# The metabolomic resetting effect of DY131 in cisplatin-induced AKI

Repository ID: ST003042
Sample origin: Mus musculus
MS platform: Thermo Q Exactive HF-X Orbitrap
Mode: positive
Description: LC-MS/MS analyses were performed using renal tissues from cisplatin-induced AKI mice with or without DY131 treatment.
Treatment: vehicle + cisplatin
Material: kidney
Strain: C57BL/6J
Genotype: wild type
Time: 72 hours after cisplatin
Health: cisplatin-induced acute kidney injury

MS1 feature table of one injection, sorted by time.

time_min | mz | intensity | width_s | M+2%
3.29 | 95.1 | 8.6e4 | 15 | -
3.29 | 163.0 | 6.5e4 | 8 | -
3.31 | 472.3 | 3.7e5 | 4 | -
3.31 | 125.1 | 3.2e5 | 26 | -
3.31 | 220.0 | 3.0e5 | 7 | -
3.31 | 476.4 | 1.6e5 | 4 | -
3.31 | 478.4 | 1.1e5 | 4 | -
3.31 | 161.1 | 1.0e5 | 9 | -
3.31 | 256.3 | 1.0e5 | 14 | -
3.31 | 392.2 | 8.5e4 | 9 | -
3.31 | 742.5 | 8.2e4 | 7 | -
3.31 | 744.6 | 7.3e4 | 14 | -
3.31 | 143.1 | 6.7e4 | 19 | -
3.32 | 147.0 | 3.1e5 | 27 | -
3.32 | 140.0 | 2.9e5 | 20 | -
3.32 | 199.0 | 2.5e5 | 17 | -
3.32 | 723.5 | 1.8e5 | 6 | -
3.32 | 201.0 | 1.2e5 | 15 | -
3.32 | 90.1 | 1.1e5 | 22 | -
3.32 | 289.1 | 9.2e4 | 8 | -
3.32 | 204.1 | 8.4e4 | 16 | -
3.32 | 81.0 | 8.0e4 | 15 | -
3.34 | 242.1 | 3.6e5 | 5 | -
3.34 | 140.1 | 1.6e5 | 15 | -
3.34 | 139.0 | 1.6e5 | 12 | -
3.34 | 722.5 | 1.5e5 | 4 | -
3.34 | 739.5 | 9.7e4 | 5 | -
3.34 | 118.1 | 7.1e4 | 26 | -
3.34 | 209.2 | 4.2e4 | 10 | -
3.35 | 84.1 | 3.5e5 | 40 | -
3.35 | 169.1 | 2.8e5 | 27 | -
3.35 | 74.1 | 1.1e5 | 13 | -
3.35 | 251.1 | 9.3e4 | 16 | -
3.35 | 194.1 | 8.7e4 | 12 | -
3.35 | 156.1 | 4.6e4 | 6 | -
3.37 | 101.1 | 3.7e5 | 23 | -
3.37 | 113.0 | 2.0e5 | 18 | -
3.37 | 158.1 | 8.4e4 | 8 | -
3.37 | 199.1 | 7.0e4 | 16 | -
3.37 | 769.6 | 5.9e4 | 13 | -
3.38 | 835.7 | 2.0e5 | 7 | -
3.38 | 110.1 | 1.5e5 | 11 | -
3.38 | 315.2 | 1.4e5 | 4 | -
3.38 | 358.3 | 1.3e5 | 4 | -
3.38 | 326.1 | 1.2e5 | 15 | -
3.40 | 505.3 | 3.1e5 | 4 | -
3.40 | 504.3 | 2.2e5 | 4 | -
3.40 | 88.1 | 1.9e5 | 17 | -
3.40 | 497.4 | 1.6e5 | 3 | -
3.40 | 505.8 | 1.5e5 | 4 | -
3.40 | 310.2 | 8.3e4 | 28 | -
3.40 | 341.3 | 7.9e4 | 6 | -
3.40 | 244.2 | 7.5e4 | 5 | -
3.40 | 98.1 | 6.9e4 | 17 | -
3.40 | 187.1 | 6.4e4 | 14 | -
3.41 | 116.0 | 3.9e5 | 4 | -
3.41 | 257.6 | 3.3e5 | 6 | -
3.41 | 285.1 | 3.0e5 | 20 | -
3.41 | 339.1 | 2.8e5 | 5 | -
3.41 | 208.2 | 2.7e5 | 33 | -
3.41 | 207.1 | 1.9e5 | 13 | -
3.41 | 356.3 | 1.9e5 | 4 | -
3.41 | 396.1 | 1.8e5 | 5 | -
3.41 | 355.0 | 1.8e5 | 5 | -
3.41 | 464.4 | 1.7e5 | 5 | -
3.41 | 190.5 | 1.6e5 | 4 | -
3.41 | 328.1 | 1.6e5 | 6 | -
3.41 | 303.1 | 1.5e5 | 15 | -
3.41 | 324.1 | 1.5e5 | 6 | -
3.41 | 491.8 | 1.1e5 | 4 | -
3.43 | 212.1 | 3.8e5 | 5 | -
3.43 | 529.3 | 1.7e5 | 5 | -
3.43 | 282.1 | 1.3e5 | 5 | -
3.43 | 529.8 | 9.7e4 | 5 | -
3.43 | 96.0 | 7.8e4 | 25 | -
3.43 | 365.1 | 7.0e4 | 5 | -
3.43 | 441.3 | 6.6e4 | 5 | -
3.43 | 131.1 | 6.5e4 | 4 | -
3.44 | 450.8 | 3.1e5 | 5 | -
3.44 | 442.3 | 2.0e5 | 5 | -
3.44 | 727.6 | 1.8e5 | 5 | -
3.44 | 386.3 | 1.7e5 | 4 | -
3.44 | 156.1 | 1.3e5 | 4 | -
3.44 | 442.8 | 1.1e5 | 6 | -
3.44 | 163.1 | 4.9e4 | 10 | -
3.46 | 196.1 | 4.3e5 | 5 | -
3.46 | 271.1 | 1.9e5 | 5 | -
3.46 | 301.1 | 6.5e4 | 11 | -
3.46 | 80.0 | 5.9e4 | 19 | -
3.47 | 436.4 | 2.1e5 | 4 | -
3.47 | 434.3 | 1.2e5 | 6 | -
3.47 | 715.1 | 1.1e5 | 4 | -
3.47 | 252.1 | 6.3e4 | 7 | -
3.49 | 723.5 | 3.9e5 | 5 | -
3.49 | 722.5 | 3.5e5 | 4 | -
3.49 | 391.8 | 3.1e5 | 5 | -
3.49 | 99.0 | 2.8e5 | 21 | -
3.49 | 741.5 | 2.8e5 | 5 | -
3.49 | 723.0 | 2.7e5 | 4 | -
3.49 | 245.2 | 2.4e5 | 5 | -
3.49 | 717.6 | 2.3e5 | 5 | -
3.49 | 86.1 | 2.2e5 | 34 | -
3.49 | 721.5 | 2.0e5 | 5 | -
3.49 | 392.3 | 1.9e5 | 4 | -
3.49 | 722.0 | 1.7e5 | 4 | -
3.49 | 714.6 | 1.3e5 | 4 | -
3.50 | 230.1 | 2.5e5 | 5 | -
3.50 | 390.8 | 2.3e5 | 5 | -
3.50 | 172.1 | 1.4e5 | 4 | -
3.50 | 237.2 | 7.5e4 | 24 | -
3.50 | 235.1 | 5.2e4 | 7 | -
3.50 | 238.2 | 3.8e4 | 5 | -
3.52 | 368.3 | 3.7e5 | 4 | -
3.52 | 183.0 | 3.3e5 | 4 | -
3.52 | 862.6 | 2.8e5 | 5 | -
3.52 | 673.5 | 2.5e5 | 5 | -
3.52 | 144.0 | 2.1e5 | 3 | -
3.52 | 174.1 | 1.0e5 | 4 | -
3.52 | 734.6 | 1.0e5 | 5 | -
3.52 | 194.2 | 7.8e4 | 15 | -
3.53 | 286.0 | 2.5e5 | 4 | -
3.53 | 225.0 | 7.6e4 | 9 | -
3.53 | 80.0 | 5.8e4 | 7 | -
3.53 | 209.1 | 5.5e4 | 5 | -
3.55 | 608.5 | 2.2e5 | 4 | -
3.56 | 440.4 | 3.6e5 | 4 | -
3.56 | 228.1 | 7.0e4 | 5 | -
3.56 | 74.1 | 5.5e4 | 8 | -
3.58 | 504.3 | 3.8e5 | 5 | -
3.58 | 115.1 | 2.8e5 | 7 | -
3.58 | 649.5 | 2.2e5 | 5 | -
3.58 | 814.7 | 9.3e4 | 4 | -
3.59 | 885.5 | 4.2e5 | 5 | -
3.59 | 542.3 | 3.4e5 | 4 | -
3.59 | 928.6 | 3.4e5 | 4 | -
3.59 | 580.4 | 2.5e5 | 5 | -
3.59 | 911.6 | 2.0e5 | 4 | -
3.59 | 315.1 | 2.0e5 | 8 | -
3.59 | 585.5 | 1.9e5 | 5 | -
3.59 | 250.1 | 1.6e5 | 4 | -
3.59 | 342.3 | 1.5e5 | 5 | -
3.59 | 122.5 | 1.2e5 | 34 | -
3.59 | 89.1 | 8.8e4 | 28 | -
3.59 | 91.1 | 5.0e4 | 5 | -
3.61 | 414.4 | 4.2e5 | 4 | -
3.61 | 900.6 | 3.4e5 | 4 | -
3.61 | 120.0 | 2.9e5 | 5 | -
3.61 | 298.1 | 2.7e5 | 5 | -
3.61 | 195.1 | 2.6e5 | 5 | -
3.61 | 792.6 | 2.1e5 | 4 | -
3.61 | 264.1 | 2.1e5 | 10 | -
3.61 | 856.5 | 1.0e5 | 5 | -
3.62 | 876.6 | 4.2e5 | 4 | -
3.62 | 385.3 | 3.0e5 | 5 | -
3.62 | 859.5 | 2.2e5 | 4 | -
3.62 | 758.6 | 1.7e5 | 5 | -
3.62 | 832.5 | 1.1e5 | 5 | -
3.62 | 333.1 | 1.1e5 | 20 | -
3.64 | 158.1 | 2.6e5 | 4 | -
3.64 | 834.5 | 2.4e5 | 4 | -
3.64 | 231.2 | 1.3e5 | 5 | -
3.64 | 130.1 | 1.2e5 | 10 | -
3.65 | 548.4 | 2.9e5 | 4 | -
3.65 | 840.6 | 1.4e5 | 8 | -
3.67 | 562.3 | 3.4e5 | 4 | -
3.67 | 470.4 | 3.1e5 | 4 | -
3.67 | 204.1 | 3.0e5 | 4 | -
3.67 | 878.6 | 2.3e5 | 8 | -
3.67 | 880.6 | 1.8e5 | 7 | -
3.67 | 864.6 | 7.3e4 | 4 | -
3.68 | 808.5 | 3.6e5 | 8 | -
3.68 | 219.1 | 1.8e5 | 4 | -
3.70 | 337.3 | 3.3e5 | 4 | -
3.70 | 274.2 | 2.1e5 | 4 | -
3.70 | 835.5 | 1.6e5 | 8 | -
3.70 | 852.6 | 1.5e5 | 5 | -
3.70 | 573.5 | 1.2e5 | 5 | -
3.71 | 493.3 | 4.0e5 | 5 | -
3.71 | 577.5 | 2.8e5 | 7 | -
3.73 | 762.5 | 1.9e5 | 5 | -
3.74 | 148.0 | 4.1e5 | 7 | -
3.76 | 760.5 | 3.7e5 | 5 | -
3.76 | 171.1 | 1.7e5 | 99 | -
3.76 | 311.1 | 1.4e5 | 4 | -
3.77 | 95.1 | 3.9e5 | 4 | -
3.77 | 339.3 | 2.9e5 | 5 | -
3.77 | 238.1 | 2.9e5 | 3 | -
3.77 | 207.1 | 1.3e5 | 3 | -
3.77 | 254.1 | 1.1e5 | 3 | -
3.79 | 205.1 | 1.9e5 | 12 | -
3.82 | 412.3 | 4.2e5 | 4 | -
3.82 | 158.1 | 1.9e5 | 5 | -
3.82 | 436.3 | 1.7e5 | 4 | -
3.82 | 201.0 | 3.9e4 | 8 | -
3.82 | 272.1 | 3.0e4 | 5 | -
3.83 | 452.3 | 1.2e5 | 6 | -
3.85 | 120.1 | 2.4e5 | 6 | -
3.85 | 310.2 | 2.0e5 | 5 | -
3.85 | 267.1 | 9.8e4 | 5 | -
3.85 | 220.0 | 9.4e4 | 7 | -
